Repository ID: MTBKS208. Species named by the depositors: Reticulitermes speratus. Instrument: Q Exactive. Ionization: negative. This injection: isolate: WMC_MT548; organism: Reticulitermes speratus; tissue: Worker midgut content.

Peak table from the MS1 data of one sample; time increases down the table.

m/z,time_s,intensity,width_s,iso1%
364.887,452,1.5e4,18,-
312.172,452,1.4e4,21,-
480.989,454,1.7e4,52,-
566.772,454,1.3e4,23,-
459.272,456,2.5e4,7,-
248.900,456,1.5e4,31,-
475.808,456,1.4e4,9,-
232.897,458,1.8e4,54,-
289.936,460,2.0e4,42,-
346.924,460,1.8e4,123,-
290.010,460,1.5e4,64,-
492.804,460,1.5e4,21,-
353.855,460,1.5e4,32,-
310.880,460,1.5e4,22,-
496.157,460,1.3e4,18,-
334.879,462,1.4e4,22,-
418.845,464,1.7e4,21,-
351.867,464,1.5e4,14,-
368.899,464,1.3e4,16,-
450.845,465,2.1e4,65,-
379.877,465,1.7e4,20,-
408.893,467,1.5e4,16,-
406.903,467,1.5e4,22,-
486.788,467,1.5e4,25,-
309.879,469,3.4e4,149,-
437.847,469,2.0e4,77,-
344.864,469,1.7e4,19,-
241.946,469,1.3e4,61,-
404.918,471,2.1e4,28,-
410.935,471,1.5e4,42,-
296.900,471,1.5e4,11,-
438.894,472,1.4e4,17,-
392.869,474,1.5e4,31,-
300.049,474,1.5e4,25,-
494.820,474,1.4e4,10,-
261.851,474,1.3e4,30,-
421.842,476,1.3e4,13,-
308.926,478,1.5e4,13,-
327.887,478,1.4e4,21,-
237.930,478,1.3e4,12,-
